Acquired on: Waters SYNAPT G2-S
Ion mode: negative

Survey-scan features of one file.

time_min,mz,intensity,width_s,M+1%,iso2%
11.94,161.083,2.1e2,15,-,-
11.94,175.061,1.8e2,7,-,-
11.96,411.243,4.9e2,10,30,-
11.96,695.550,3.2e2,12,49,-
11.96,255.232,2.7e2,20,-,-
11.96,165.978,1.6e2,16,-,-
11.96,136.891,1.4e2,13,-,-
11.98,218.997,2.5e2,15,-,-
11.98,204.981,2.4e2,27,-,-
11.98,157.012,1.8e2,7,-,-
11.99,415.226,6.6e2,34,-,-
11.99,323.168,3.3e2,7,-,-
11.99,248.973,1.9e2,13,-,-
11.99,595.289,1.7e2,13,-,-
11.99,340.202,1.3e2,9,-,-
12.01,326.187,4.1e2,12,-,-
12.01,181.023,1.4e2,26,-,-
12.03,194.973,1.6e2,13,-,-
12.03,409.233,1.4e2,11,-,-
12.05,307.195,2.2e3,9,16,-
12.05,230.997,2.1e2,31,-,-
12.05,132.058,1.1e2,9,-,-
12.06,152.939,2.0e2,43,-,-
12.06,301.157,1.6e2,4,-,-
12.06,286.989,1.2e2,18,-,-
12.08,571.285,2.0e2,19,-,-
12.08,260.986,1.8e2,34,-,-
12.11,200.995,2.8e2,17,-,-
12.11,316.948,2.7e2,22,-,-
12.11,335.190,2.4e2,12,-,-
12.11,377.246,1.8e2,13,-,-
12.11,279.232,1.2e2,19,-,-
12.11,142.995,1.1e2,8,-,-
12.13,180.971,2.3e2,7,-,-
12.13,327.131,1.8e2,6,-,-
12.13,209.029,1.8e2,24,-,-
12.13,306.918,1.6e2,15,-,-
12.14,455.271,3.2e2,7,-,-
12.14,459.212,2.5e2,18,-,-
12.14,148.051,2.1e2,15,-,-
12.14,335.023,2.0e2,17,-,-
12.14,166.000,1.4e2,15,-,-
12.16,259.994,3.3e2,26,-,-
12.16,153.019,2.4e2,21,-,-
12.16,416.228,2.2e2,7,-,-
12.16,198.946,1.5e2,14,-,-
12.18,332.922,1.7e2,20,-,-
12.18,120.021,1.2e2,7,-,-
12.19,279.164,3.7e2,33,-,-
12.19,322.895,1.5e2,10,-,-
12.19,122.036,1.4e2,10,-,-
12.19,283.986,1.2e2,16,-,-
12.21,681.534,1.8e2,16,-,-
12.21,392.233,1.8e2,11,-,-
12.23,465.306,2.8e2,10,-,-
12.23,529.066,2.0e2,43,-,-
12.23,197.950,1.7e2,13,-,-
12.23,206.965,1.4e2,10,-,-
12.25,117.929,1.7e2,8,-,-
12.25,455.265,1.5e2,7,-,-
12.25,354.203,1.5e2,10,-,-
12.25,471.244,1.5e2,16,-,-
12.26,218.998,2.1e2,26,-,-
12.26,235.101,1.6e2,16,-,-
12.26,267.144,1.4e2,8,-,-
12.26,180.954,1.2e2,6,-,-
12.29,232.976,6.4e2,43,-,-
12.29,133.052,3.0e2,18,-,-
12.29,423.987,2.3e2,23,-,-
12.29,333.008,2.1e2,16,-,-
12.29,384.193,2.0e2,20,-,-
12.29,103.014,1.6e2,23,-,-
12.31,449.221,1.7e2,11,-,-
12.31,118.925,1.6e2,20,-,-
12.31,257.027,1.6e2,21,-,-
12.31,129.976,1.3e2,14,-,-
12.33,337.041,2.1e2,28,-,-
12.33,136.892,1.5e2,11,-,-
12.33,238.933,1.2e2,16,-,-
12.33,181.024,1.2e2,9,-,-
12.34,415.222,5.7e2,7,-,-
12.34,294.183,3.1e2,19,-,-
12.34,248.974,1.4e2,19,-,-
12.34,167.035,1.3e2,11,-,-
12.34,206.986,1.1e2,9,-,-
12.36,431.198,2.7e2,11,-,-
12.36,200.999,2.2e2,20,-,-
12.36,155.037,1.9e2,12,-,-
12.38,208.989,2.7e2,9,-,-
12.38,173.082,1.4e2,11,-,-
12.38,186.113,1.4e2,17,-,-
12.38,165.978,1.3e2,20,-,-
12.39,124.051,2.2e2,34,-,-
12.41,327.181,7.2e2,18,-,-
12.41,409.145,3.1e2,15,-,-
12.41,197.950,2.0e2,8,-,-
12.41,157.012,1.8e2,20,-,-
12.41,178.051,1.6e2,8,-,-
12.43,224.962,2.8e2,9,-,-
12.43,172.062,2.3e2,13,-,-
12.43,198.944,2.3e2,18,-,-
12.43,161.082,2.0e2,25,-,-
12.43,382.236,1.9e2,10,-,-
12.45,393.172,8.0e2,14,33,-
12.45,383.144,1.7e2,24,-,-
12.45,356.158,1.5e2,9,-,-
12.45,170.046,1.5e2,7,-,-
12.45,421.230,1.3e2,15,-,-
12.47,200.994,6.2e2,17,-,-
12.47,214.965,3.5e2,42,-,-
12.47,183.011,3.1e2,24,-,-
12.47,417.237,3.0e2,13,-,-
12.47,416.228,2.0e2,14,-,-
12.47,525.037,1.9e2,12,-,-
12.47,332.920,1.8e2,32,-,-
12.47,369.175,1.5e2,13,-,-
12.47,483.213,1.4e2,13,-,-
12.47,279.234,1.3e2,10,-,-
12.47,381.175,1.3e2,18,-,-
12.47,171.067,1.1e2,8,-,-
12.49,351.222,5.1e2,13,-,-
12.49,335.023,2.7e2,21,-,-
12.51,179.034,3.3e2,12,-,-
12.51,695.546,1.8e2,12,-,-
12.51,264.935,1.8e2,14,-,-
12.51,836.583,1.6e2,24,-,-
12.51,129.975,1.5e2,14,-,-
12.51,450.936,1.2e2,7,-,-
12.53,431.200,2.6e2,13,-,-
12.53,228.980,2.5e2,14,-,-
12.53,286.987,1.9e2,8,-,-
12.53,667.515,1.3e2,18,-,-
12.53,551.052,1.2e2,12,-,-
12.54,425.258,1.1e3,15,23,-
12.54,425.363,9.0e2,5,33,-
12.54,219.002,2.6e2,8,-,-
12.56,151.012,4.6e2,35,-,-
12.56,245.013,1.6e2,16,-,-
12.58,321.210,2.1e3,13,17,-
12.58,232.976,6.5e2,50,-,-
12.58,149.993,2.1e2,27,-,-
12.58,208.994,1.7e2,7,-,-
12.58,389.195,1.7e2,12,-,-
12.58,149.046,1.3e2,8,-,-
12.59,340.201,2.1e2,21,-,-
12.59,195.038,1.4e2,15,-,-
12.61,124.945,4.8e2,5,-,-
12.61,178.049,1.3e2,10,-,-
12.63,327.127,2.9e2,15,-,-
12.63,322.051,2.6e2,9,-,-
12.66,254.955,1.9e2,6,-,-
12.66,599.318,1.4e2,22,-,-
12.67,333.009,3.0e2,9,-,-
12.67,174.077,1.9e2,11,-,-
12.67,204.980,1.9e2,14,-,-
12.67,117.928,1.6e2,5,-,-
12.67,424.983,1.5e2,8,-,-
12.67,338.041,1.3e2,7,-,-
12.67,170.045,1.2e2,9,-,-
12.67,400.909,1.1e2,6,-,-
12.69,214.477,1.9e2,8,-,-
12.71,362.236,2.1e2,19,-,-
12.71,176.012,2.0e2,22,-,-
12.71,183.003,1.9e2,14,-,-
12.71,206.479,1.3e2,22,-,-
12.71,384.193,1.3e2,11,-,-
12.71,163.062,1.2e2,7,-,-
12.73,469.283,5.3e2,14,-,-
12.73,205.966,4.1e2,24,-,-
12.73,364.935,1.5e2,16,-,-
12.74,133.052,3.4e2,26,-,-
12.74,157.052,2.6e2,50,-,-
12.74,116.024,2.1e2,8,-,-
12.74,137.023,1.2e2,10,-,-
12.76,130.040,7.3e2,47,-,-
12.76,349.204,5.2e2,11,-,-
12.76,209.080,2.8e2,13,-,-
12.76,158.046,1.8e2,62,-,-
12.76,379.154,1.3e2,13,-,-
12.78,281.978,2.7e2,16,-,-
12.78,351.055,1.8e2,10,-,-
12.78,310.177,1.7e2,37,-,-
12.78,307.193,1.7e2,18,-,-
12.79,144.923,2.2e2,25,-,-
12.79,529.065,2.2e2,26,-,-
12.79,286.986,2.1e2,18,-,-
12.79,161.083,1.9e2,20,-,-
12.79,465.303,1.9e2,10,-,-
12.79,135.044,1.6e2,12,-,-
12.79,109.040,1.6e2,15,-,-
12.79,159.031,1.5e2,11,-,-
12.79,491.360,1.5e2,10,-,-
12.81,189.039,7.3e2,93,-,-
12.81,322.047,3.5e2,18,-,-
12.81,205.964,3.0e2,7,-,-
12.81,267.144,2.3e2,9,-,-
12.81,157.012,2.2e2,19,-,-
12.81,653.495,1.6e2,7,-,-
12.84,513.309,3.2e2,15,-,-
12.84,470.944,2.3e2,6,-,-
12.84,133.029,1.6e2,16,-,-
12.86,395.247,3.5e2,15,-,-
12.86,208.993,2.6e2,8,-,-
12.86,197.949,1.9e2,8,-,-
12.86,175.005,1.7e2,8,-,-
12.86,341.143,1.6e2,25,-,-
12.87,131.036,3.4e2,25,-,-
12.87,193.087,2.2e2,32,-,-
12.87,179.950,1.8e2,39,-,-
12.87,248.973,1.6e2,8,-,-
12.87,323.039,1.4e2,8,-,-
12.87,190.041,1.3e2,8,-,-
12.87,138.019,1.1e2,9,-,-
12.89,336.230,1.8e2,10,-,-
12.91,335.226,4.6e2,15,-,-
12.91,155.036,2.0e2,10,-,-
12.91,450.920,1.7e2,20,-,-
12.93,195.039,2.6e2,15,-,-
12.93,167.035,1.3e2,15,-,-
12.93,402.004,1.3e2,8,-,-
12.93,297.950,1.2e2,10,-,-
12.94,264.935,1.8e2,14,-,-
12.94,454.979,1.6e2,8,-,-
12.94,260.985,1.2e2,7,-,-
12.94,181.021,1.2e2,9,-,-
12.96,120.056,4.3e2,15,-,-
12.96,187.097,3.2e2,19,-,-
12.96,383.190,2.6e2,20,-,-
12.96,178.050,1.8e2,33,-,-
12.96,207.982,1.5e2,14,-,-
12.96,557.335,1.4e2,12,-,-
12.96,225.053,1.1e2,11,-,-
12.98,681.533,2.3e2,6,-,-
12.98,381.232,1.5e2,5,-,-
12.98,384.188,1.3e2,4,-,-
12.99,172.063,2.3e2,31,-,-
12.99,381.174,1.8e2,26,-,-
12.99,377.245,1.6e2,25,-,-
12.99,103.014,1.6e2,20,-,-
12.99,409.313,1.4e2,10,-,-
13.02,106.041,4.7e2,36,-,-
13.02,180.972,2.8e2,24,-,-
13.04,205.012,4.2e2,18,-,-
13.04,439.381,4.0e2,7,-,-
13.04,153.020,2.6e2,22,-,-
13.04,470.941,1.8e2,9,-,-
13.04,433.238,1.5e2,11,-,-
13.04,709.563,1.4e2,7,-,-
13.06,119.048,1.6e2,19,-,-
13.06,428.958,1.5e2,16,-,-
13.06,485.280,1.3e2,17,-,-
13.07,206.986,2.9e2,10,-,-
13.07,167.007,1.9e2,12,-,-
13.07,159.068,1.4e2,22,-,-
13.09,481.425,3.0e2,8,-,-
13.09,145.050,2.5e2,18,-,-
13.09,312.172,2.3e2,19,-,-
13.09,306.919,1.5e2,17,-,-
13.09,599.321,1.1e2,12,-,-
13.11,208.993,4.3e2,3,-,-
13.11,116.025,2.5e2,11,-,-
13.11,136.051,2.0e2,10,-,-
13.11,228.981,1.9e2,8,-,-
13.11,323.039,1.3e2,9,-,-
13.14,365.237,6.0e2,10,-,-
13.14,356.160,2.5e2,30,-,-
13.14,214.477,1.8e2,19,-,-
13.14,183.004,1.4e2,11,-,-
13.16,379.154,1.4e2,12,-,-
13.18,168.003,3.9e2,12,-,-
13.18,344.154,1.8e2,7,-,-
13.18,209.029,1.6e2,10,-,-
13.18,225.054,1.5e2,6,-,-
13.18,174.078,1.5e2,15,-,-
13.21,439.274,1.7e2,13,-,-
13.22,419.256,1.7e2,7,-,-
13.22,267.147,1.7e2,13,-,-
13.24,148.051,1.4e2,8,-,-
13.26,397.227,2.3e2,30,-,-
13.26,667.516,1.7e2,12,-,-
13.27,309.176,5.6e2,8,-,-
13.27,266.151,4.3e2,11,-,-
13.27,244.976,1.3e2,9,-,-
13.29,200.986,1.2e3,7,-,-
13.29,140.939,6.6e2,15,-,-
13.29,311.169,5.9e2,28,-,-
13.29,168.989,5.2e2,4,-,-
13.29,218.985,4.5e2,5,-,-
13.29,224.962,3.5e2,5,-,-
13.31,206.984,2.3e3,3,-,-
13.31,121.029,2.0e3,6,9,-
13.31,232.975,1.9e3,5,-,-
13.31,218.996,1.8e3,3,-,-
13.31,351.016,1.6e3,3,-,-
13.31,116.928,1.4e3,5,15,-
13.31,466.915,1.4e3,3,-,-
13.31,450.920,1.4e3,4,-,-
13.31,296.948,1.3e3,5,-,-
13.31,436.962,1.1e3,3,-,-
13.31,168.015,1.1e3,3,-,-
13.31,175.005,1.1e3,3,-,-
13.31,176.013,1.1e3,3,-,-
13.31,230.997,1.1e3,3,-,-
13.31,485.020,1.1e3,4,-,-
13.31,323.049,1.1e3,4,-,-
13.31,201.992,9.2e2,3,-,-
13.31,214.965,8.9e2,5,-,-
13.31,254.958,8.8e2,6,-,-
13.31,529.065,8.8e2,4,-,-
13.31,325.039,8.6e2,3,-,-
13.31,352.025,8.5e2,3,-,-
13.31,350.005,7.8e2,4,-,-
13.31,179.882,7.6e2,3,-,-
13.31,222.980,7.4e2,4,-,-
13.31,358.999,6.6e2,3,-,-
13.31,222.999,6.1e2,3,-,-
13.31,135.971,5.9e2,4,-,-
13.31,174.995,5.2e2,4,-,-
13.31,179.035,5.2e2,5,-,-
13.31,336.909,5.1e2,5,-,-
13.31,248.972,3.5e2,5,-,-
13.31,135.045,3.5e2,4,-,-
13.31,137.024,3.4e2,3,-,-
13.31,282.990,3.2e2,3,-,-
13.31,218.012,2.7e2,12,-,-
13.31,297.153,2.5e2,13,-,-
13.31,381.067,2.3e2,5,-,-
13.31,204.030,2.1e2,5,-,-
13.33,306.919,9.5e2,4,-,-
13.33,571.287,8.1e2,6,-,-
13.33,228.979,4.9e2,5,-,-
13.33,171.957,4.0e2,9,-,-
13.33,483.273,3.8e2,14,-,-
13.34,452.920,1.3e3,6,-,-
13.34,595.290,7.2e2,4,-,-
13.36,190.927,4.9e2,6,-,-
13.39,232.891,1.6e3,4,-,-
13.39,102.971,4.6e2,7,-,-
13.39,955.461,3.4e2,10,-,-
13.41,146.960,1.7e3,9,-,-
13.41,212.982,4.9e2,7,-,-
13.42,499.219,3.8e2,10,-,-
13.42,500.223,3.5e2,12,-,-
13.42,242.943,1.9e2,13,-,-
13.44,955.449,4.8e2,6,-,-
13.44,294.885,3.0e2,12,-,-
13.44,191.944,2.5e2,8,-,-
13.46,130.040,3.6e2,3,-,-
13.46,212.985,3.1e2,30,-,-
13.46,450.839,1.9e2,7,-,-
13.47,164.926,6.7e2,9,-,-
13.47,200.881,3.2e2,8,-,-
13.47,232.975,2.6e2,11,-,-
13.47,230.997,2.3e2,4,-,-
13.49,258.991,1.7e3,9,13,-
13.49,116.928,9.3e2,8,-,-
13.49,525.034,2.4e2,7,-,-
13.51,180.912,7.8e2,10,-,-
13.51,400.999,6.5e2,4,-,-
13.51,205.977,4.8e2,7,-,-
13.51,337.038,4.3e2,6,-,-
13.51,121.029,4.3e2,7,-,-
13.51,484.953,3.3e2,6,-,-
13.51,199.005,2.7e2,6,-,-
13.53,321.043,2.2e3,7,20,-
13.53,422.982,9.9e2,6,20,-
13.53,207.994,8.2e2,7,-,-
13.53,200.995,6.8e2,7,-,-
13.53,529.065,6.6e2,11,-,-
13.53,320.035,5.8e2,7,-,-
13.53,213.975,5.1e2,7,-,-
13.53,280.973,5.0e2,7,-,-
13.53,215.001,3.4e2,8,-,-
13.53,165.999,3.2e2,7,-,-
13.53,336.030,2.5e2,8,-,-
13.53,106.040,1.8e2,23,-,-
13.53,215.991,1.7e2,6,-,-
13.54,173.997,5.7e2,7,-,-
13.54,349.002,2.3e2,7,-,-
13.54,268.866,1.7e2,10,-,-
13.54,344.865,1.7e2,15,-,-
13.54,383.080,1.4e2,7,-,-
13.57,411.978,9.8e2,19,24,-
13.57,310.857,7.1e2,6,-,-
13.57,160.842,6.8e2,6,-,-
13.57,162.838,5.2e2,6,-,-
13.57,160.017,4.9e2,8,-,-
13.57,296.615,4.4e2,10,-,-
13.57,208.897,3.2e2,5,-,-
13.57,170.870,2.8e2,8,-,-
13.57,312.854,2.1e2,7,-,-
13.57,176.959,1.8e2,8,-,-
13.57,120.057,1.4e2,14,-,-
13.57,268.035,1.3e2,5,-,-
13.59,186.855,3.4e2,7,-,-
13.59,182.895,1.7e2,8,-,-
13.59,246.884,1.6e2,5,-,-
13.59,231.930,1.4e2,8,-,-
13.61,180.923,8.7e2,8,-,-
13.61,182.920,6.4e2,10,-,-
